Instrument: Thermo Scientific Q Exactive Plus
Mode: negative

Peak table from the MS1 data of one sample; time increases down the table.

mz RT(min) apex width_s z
203.0563 2.13 8.9e4 11 1
173.0820 2.18 5.2e5 8 1
88.9881 2.19 6.7e5 6 -
179.0385 2.20 1.4e5 7 1
117.0557 2.21 2.2e5 12 -
87.0452 2.22 1.7e5 7 -
188.0930 2.24 1.5e5 8 1
254.0672 2.25 8.0e5 10 1
212.0567 2.25 3.5e5 8 1
288.0727 2.25 1.7e5 7 -
202.1087 2.25 9.3e4 6 1
88.9881 2.27 6.4e5 3 -
215.1402 2.32 2.4e5 7 1
164.0719 2.32 5.0e5 3 -
217.1195 2.34 8.7e4 10 -
224.0567 2.37 1.7e5 12 -
88.9881 2.38 6.9e5 11 -
177.0228 2.38 3.7e5 7 1
125.0244 2.41 2.7e5 9 1
211.0726 2.41 1.7e5 8 1
213.1246 2.42 2.1e5 36 -
381.1337 2.42 1.0e5 18 -
218.0130 2.43 1.3e5 7 1
165.0750 2.45 4.6e5 5 -
144.0667 2.47 8.1e5 5 -
165.0307 2.48 4.6e5 39 -
406.1832 2.48 3.8e5 9 1
144.0666 2.49 8.6e5 5 1
88.9881 2.49 7.2e5 6 -
277.0866 2.50 1.7e5 7 1
190.0181 2.53 1.1e5 8 -
185.0457 2.55 2.1e5 9 1
165.0306 2.59 5.2e5 30 -
230.9970 2.59 2.1e5 46 -
302.1359 2.59 1.4e5 9 1
214.0722 2.60 2.1e5 7 1
122.0247 2.62 2.9e5 8 1
166.0145 2.62 9.2e4 8 -
287.0886 2.62 4.9e5 9 1
241.0831 2.63 2.7e5 9 1
173.0820 2.63 1.1e5 10 -
304.0787 2.64 5.9e5 7 1
308.9943 2.65 9.7e4 21 -
321.1092 2.67 1.2e5 8 1
387.1411 2.67 1.1e5 30 -
429.0753 2.69 2.9e5 10 1
310.0021 2.69 2.7e5 22 -
88.9881 2.69 7.3e5 22 -
437.0832 2.69 1.1e5 9 1
326.1246 2.69 9.7e4 23 -
193.0176 2.69 9.5e4 7 -
147.0452 2.70 4.4e5 9 1
232.0592 2.70 3.6e5 14 1
333.1205 2.70 9.5e4 8 1
210.0773 2.70 8.9e4 10 -
218.0129 2.71 2.5e5 6 1
254.0671 2.72 6.3e5 11 1
318.0098 2.72 1.8e5 19 1
507.2306 2.72 1.3e5 8 1
265.0831 2.72 1.1e5 7 1
464.1886 2.72 9.4e4 18 -
232.0286 2.72 9.2e4 7 -
474.0730 2.72 8.9e4 11 -
238.0721 2.72 8.8e4 19 -
164.0660 2.73 1.5e5 2 -
102.0560 2.73 1.3e5 8 -
217.1194 2.75 2.7e5 9 1
145.0507 2.76 1.5e5 11 1
445.1941 2.80 8.7e4 10 1
158.0823 2.81 4.5e5 12 -
89.0245 2.86 9.4e5 8 -
219.0776 2.86 9.8e4 28 -
299.1363 2.89 1.5e5 9 1
253.1309 2.89 8.5e5 10 1
222.0774 2.89 2.0e5 8 1
158.0824 2.92 6.4e5 7 -
229.0356 2.92 1.2e5 8 1
244.1304 2.94 3.1e5 8 1
329.1833 2.94 1.5e5 10 1
258.1461 2.95 1.4e5 8 1
339.1199 2.95 1.0e5 9 1
201.1246 3.00 3.6e5 8 1
89.0244 3.01 9.5e5 6 -
240.0992 3.01 9.3e4 12 1
89.0245 3.05 9.5e5 5 -
88.9881 3.05 6.9e5 7 -
161.0821 3.05 9.4e4 11 1
156.0668 3.10 2.3e5 8 1
87.0452 3.10 2.3e5 7 1
88.9881 3.12 6.7e5 6 -
215.0385 3.18 1.8e5 8 1
226.0359 3.19 1.3e5 8 1
231.1351 3.19 2.2e5 8 1
198.9365 3.20 4.6e5 170 -
225.0882 3.21 7.1e5 11 1
88.9880 3.21 6.6e5 5 -
217.1195 3.22 3.1e5 7 1
207.9314 3.22 2.5e5 106 1
89.0243 3.24 8.2e5 4 -
88.9881 3.25 6.6e5 2 -
316.1515 3.27 9.3e4 10 1
311.0887 3.28 3.3e5 12 1
198.0773 3.28 2.2e5 9 1
356.0990 3.31 2.2e5 10 1
230.0130 3.32 1.0e5 7 -
417.1451 3.32 9.8e4 10 1
245.1144 3.35 2.9e5 9 1
179.0351 3.35 1.2e5 23 1
228.0338 3.37 2.8e5 8 1
269.0669 3.37 1.4e5 18 1
259.1301 3.39 4.3e5 8 1
315.0729 3.39 1.1e5 11 -
332.0966 3.42 9.8e4 10 1
281.0991 3.43 9.5e5 11 1
203.0828 3.43 3.2e5 77 -
437.2141 3.43 1.7e5 6 1
246.0443 3.43 1.6e5 11 1
88.0040 3.45 9.9e4 154 -
258.1461 3.47 1.6e5 8 1
464.1609 3.47 9.7e4 9 1
288.1567 3.50 9.4e4 9 1
146.9660 3.51 1.7e5 79 -
207.0875 3.52 6.1e5 8 1
222.0774 3.52 9.6e4 14 1
235.9263 3.53 2.4e5 109 -
279.1352 3.57 1.9e5 10 1
201.1247 3.64 6.1e5 7 1
240.0517 3.65 1.9e5 6 1
165.0306 3.66 6.7e5 11 -
261.0076 3.68 4.1e5 8 -
165.0306 3.69 7.4e5 2 -
231.1352 3.71 2.8e5 7 1
165.0307 3.73 8.0e5 3 -
198.0774 3.73 1.9e5 7 -
89.0245 3.75 9.5e5 11 -
256.0830 3.76 2.9e5 6 1
581.2315 3.77 1.7e5 8 1
269.0670 3.77 1.6e5 8 1
252.0728 3.77 1.5e5 6 -
323.0379 3.78 1.3e5 5 1
494.1718 3.79 1.9e5 5 1
536.2102 3.80 8.7e4 5 1
116.0717 3.82 3.7e5 8 1
159.0776 3.82 1.4e5 6 -
227.1040 3.82 1.3e5 7 1
279.0988 3.82 1.1e5 6 1
245.1145 3.82 4.0e5 6 1
478.2045 3.82 3.8e5 16 1
226.0724 3.82 1.0e5 7 1
363.1776 3.85 1.5e5 21 -
89.0246 3.88 9.0e5 3 -
182.0462 3.89 1.1e5 6 -
380.0989 3.91 1.3e5 7 1
285.0552 3.92 1.3e5 6 1
236.0567 3.92 6.1e5 6 1
153.0195 3.92 4.1e5 6 1
277.1195 3.94 7.3e5 6 1
175.0977 3.94 1.6e5 5 1
209.0934 3.96 1.2e5 55 -
149.0278 3.97 3.7e5 5 -
331.0688 3.97 1.3e5 4 1
233.0182 3.97 1.2e5 5 -
433.1940 3.97 8.9e4 5 1
344.1829 3.99 1.3e5 5 -
217.1196 4.00 3.2e5 5 1
216.0880 4.02 5.2e5 5 1
450.2097 4.02 2.6e5 5 1
149.0279 4.03 5.1e5 6 -
184.0617 4.03 4.8e5 6 1
357.0765 4.03 4.3e5 10 1
354.1059 4.05 1.1e5 3 -
229.1560 4.06 2.1e5 5 1
231.1353 4.07 6.1e5 6 1
229.0720 4.07 2.4e5 8 1
275.1252 4.08 1.3e5 5 1
252.1357 4.09 1.4e5 4 1
450.1524 4.09 1.3e5 3 1
366.1049 4.09 1.0e5 4 -
316.1152 4.10 1.5e5 5 1
321.1088 4.10 9.2e4 5 1
203.0564 4.10 2.1e5 4 1
228.0881 4.11 9.9e4 4 -
185.0461 4.12 9.3e4 5 -
536.1675 4.13 1.1e5 4 2
269.1146 4.16 6.0e5 4 1
337.1409 4.16 1.9e5 4 1
332.1102 4.16 1.5e5 4 1
269.0782 4.17 1.3e5 4 1
244.0829 4.17 8.7e4 5 -
145.0508 4.20 8.7e5 5 1
195.0526 4.20 7.0e5 5 1
144.0668 4.20 2.2e5 5 1
299.1252 4.21 1.4e5 9 1
460.2303 4.21 9.5e4 29 -
357.1672 4.21 9.3e4 3 -
188.0931 4.22 4.0e5 5 1
304.1518 4.22 9.0e4 4 -
215.1041 4.23 9.0e4 4 -
519.2677 4.24 1.3e5 9 1
176.0389 4.25 4.5e5 5 1
343.0609 4.26 2.6e5 4 1
279.0850 4.28 1.3e5 3 -
383.1311 4.29 1.3e5 6 1
366.1408 4.29 1.1e5 6 1
329.1833 4.30 1.2e5 4 -
377.1324 4.30 8.9e4 4 1
259.1302 4.31 3.1e5 4 -
238.0724 4.31 2.7e5 4 1
223.0727 4.31 1.0e5 4 -
180.0669 4.31 9.6e4 4 -
290.0885 4.32 9.0e4 3 -
272.1620 4.33 1.2e5 5 1
251.1041 4.33 9.7e4 5 -
302.1724 4.34 9.4e4 4 -
269.0670 4.35 5.2e5 4 1
373.1731 4.35 2.2e5 30 1
303.1202 4.35 1.0e5 5 -
569.2469 4.36 1.4e5 3 1
187.0614 4.37 2.1e5 4 1
380.0990 4.38 3.5e5 6 1
243.1353 4.38 1.4e5 4 -
207.0335 4.38 1.5e5 4 -
278.1149 4.39 1.5e5 5 1
158.0824 4.39 9.3e5 10 -
229.1559 4.41 8.7e5 6 1
253.1197 4.41 3.3e5 5 1
210.0774 4.41 1.7e5 5 1
359.1569 4.41 1.3e5 4 1
124.0401 4.41 1.3e5 5 -
641.2942 4.41 8.9e4 3 1
403.1835 4.41 8.8e4 5 1
317.1355 4.43 8.9e4 4 -
227.0564 4.43 8.8e4 8 -
123.0452 4.44 6.6e5 4 1
310.0064 4.44 3.7e5 4 1
923.3790 4.44 2.3e5 4 1
470.1432 4.44 1.3e5 4 1
745.3374 4.44 9.9e4 3 1
389.1217 4.46 3.3e5 4 1
343.1160 4.46 2.5e5 5 1
666.2266 4.46 1.7e5 5 1
1085.4000 4.46 1.6e5 4 1
315.0658 4.46 1.2e5 4 -
395.1097 4.46 1.1e5 4 -
430.1766 4.47 4.2e5 4 1
493.1725 4.47 2.1e5 4 -
259.1301 4.48 4.6e5 4 1
172.0981 4.48 2.8e5 5 1
342.0879 4.48 2.8e5 5 1
189.0770 4.48 1.9e5 4 -
221.0933 4.49 8.7e5 5 1
346.1621 4.49 8.4e5 4 1
360.1417 4.49 3.4e5 4 1
232.1192 4.50 3.5e5 3 1
359.1394 4.50 3.0e5 4 -
218.0494 4.50 2.2e5 5 -
295.1148 4.50 1.6e5 3 -
316.1515 4.51 1.8e5 5 -
182.0461 4.51 8.7e4 6 -
183.0300 4.52 9.4e5 4 1
349.0131 4.52 1.1e5 11 1
154.0147 4.52 9.1e4 4 -
330.1673 4.53 6.1e5 4 1
389.1933 4.53 5.3e5 26 1
271.0703 4.53 2.9e5 8 1
249.0883 4.53 2.7e5 5 1
116.0505 4.53 2.3e5 4 -
429.1541 4.53 2.1e5 3 1
204.0803 4.53 1.5e5 4 -
238.0723 4.53 9.8e4 4 -
665.1818 4.53 8.8e4 3 -
494.1781 4.54 3.4e5 10 1
385.1406 4.54 3.1e5 5 1
439.1358 4.54 2.5e5 4 1
112.9856 4.55 5.8e5 209 -
370.1072 4.55 1.0e5 8 1
225.0882 4.55 8.8e4 3 -
235.0725 4.56 2.2e5 4 1
241.0468 4.56 1.7e5 4 -
244.0468 4.56 1.3e5 5 1
245.0127 4.56 1.2e5 17 -
243.0446 4.56 3.6e5 4 -
249.0382 4.56 2.4e5 4 1
418.1144 4.56 1.3e5 4 1
340.1403 4.56 1.3e5 4 -
220.0614 4.56 1.2e5 4 -
342.1307 4.56 9.8e4 5 -
163.0402 4.57 8.7e5 4 1
385.0906 4.57 3.4e5 3 1
409.1981 4.57 2.3e5 5 1
119.0502 4.57 1.9e5 4 -
266.0284 4.57 1.7e5 5 -
358.0783 4.57 1.4e5 3 -
280.9756 4.57 1.1e5 4 -
314.0887 4.57 1.1e5 5 -
117.0558 4.57 1.0e5 54 -
364.1516 4.58 2.7e5 3 1
168.0303 4.59 1.1e5 3 -
344.1464 4.59 9.8e4 7 -
286.0028 4.59 8.9e4 4 -
302.1360 4.60 9.2e4 4 -
235.1090 4.60 2.2e5 4 1
711.3210 4.60 2.2e5 4 1
279.0481 4.61 2.2e5 4 1
265.1196 4.61 9.8e4 4 -
358.1622 4.61 8.8e4 4 -
194.0824 4.62 1.2e5 5 1
284.1255 4.62 1.1e5 8 -
265.0932 4.63 1.5e5 4 -
252.0881 4.64 2.0e5 4 1
258.0444 4.64 9.8e4 4 -
365.1357 4.65 1.5e5 5 -
532.2088 4.65 1.3e5 4 1
221.0683 4.65 9.0e4 4 -
258.0522 4.67 4.0e5 3 1
321.0479 4.67 2.3e5 3 1
310.0935 4.67 1.7e5 3 1
500.1413 4.67 1.6e5 3 1
279.0989 4.67 1.5e5 5 1
246.0985 4.67 1.3e5 4 -
324.0233 4.69 5.1e5 3 1
253.0834 4.69 1.0e5 4 -
387.0191 4.69 8.7e4 3 -
116.0718 4.70 8.2e5 5 1
341.0992 4.70 2.6e5 7 -
357.0765 4.70 1.9e5 3 -
259.1303 4.72 5.7e5 3 1
270.0988 4.73 1.0e5 8 1
175.0978 4.73 9.9e4 5 -
186.0233 4.74 5.0e5 3 1
142.0334 4.74 1.5e5 3 -
315.0661 4.75 2.3e5 4 1
520.2517 4.75 6.0e5 7 1
293.1148 4.75 2.3e5 4 1
436.1688 4.78 8.9e5 4 1
564.1887 4.78 1.3e5 7 1
286.1413 4.78 1.1e5 4 -
247.1091 4.79 5.0e5 4 1
296.0779 4.79 1.5e5 5 1
423.1780 4.79 1.1e5 6 1
294.1465 4.79 9.9e4 3 -
610.2733 4.80 3.2e5 3 1
335.1254 4.80 1.5e5 6 1
374.1577 4.80 1.4e5 4 -
450.1456 4.81 7.0e5 4 1
513.1415 4.81 2.1e5 4 1
254.0674 4.82 8.2e5 5 1
229.1560 4.82 6.1e5 4 1
504.2318 4.82 3.4e5 4 1
346.1259 4.82 3.3e5 4 1
293.1512 4.82 1.0e5 5 1
316.1881 4.82 9.7e4 3 -
224.0568 4.83 1.2e5 5 -
358.1988 4.83 9.1e4 4 -
591.2637 4.84 3.6e5 3 1
248.1044 4.84 1.8e5 3 1
478.1930 4.85 9.4e4 3 -
282.0736 4.85 9.3e4 3 -
94.0299 4.87 8.3e5 4 1
241.0722 4.87 9.0e4 4 -
248.0602 4.87 8.8e4 7 -
232.1194 4.87 4.3e5 4 1
227.1041 4.87 3.0e5 4 1
261.0078 4.87 2.0e5 4 1
360.1417 4.87 1.6e5 5 1
189.0772 4.87 1.5e5 4 -
377.1219 4.87 1.2e5 3 -
295.1150 4.87 1.0e5 4 -
342.1308 4.87 9.2e4 4 -
188.0356 4.88 1.3e5 4 -
518.2474 4.90 9.5e4 4 1
478.2049 4.90 6.1e5 3 1
165.1035 4.90 3.9e5 4 1
329.2085 4.90 1.1e5 3 1
227.0564 4.91 5.3e5 4 1
245.1509 4.91 2.8e5 4 1
277.0809 4.91 9.3e4 4 -
391.2091 4.93 5.5e5 10 1
223.1092 4.93 1.5e5 22 1
454.2050 4.93 1.1e5 8 1
216.0880 4.93 3.6e5 3 1
109.0295 4.93 3.0e5 6 1
329.0815 4.95 1.4e5 4 1
280.0830 4.96 6.7e5 4 1
253.1198 4.96 3.8e5 6 1
303.0627 4.97 4.8e5 3 1
476.2618 4.97 2.3e5 11 -
374.1573 4.97 1.2e5 4 -
194.0462 4.98 1.9e5 4 -
165.0559 4.99 7.8e5 3 1
209.0459 4.99 4.4e5 4 1
323.0889 4.99 3.5e5 3 1
442.2312 4.99 2.6e5 3 1
384.2145 5.00 1.2e5 5 1
293.1010 5.01 2.4e5 4 -
465.1190 5.02 1.7e5 4 1
145.0508 5.02 1.6e5 10 -
562.2735 5.03 7.1e5 4 1
259.1303 5.03 2.6e5 4 1
630.2569 5.03 1.1e5 19 1
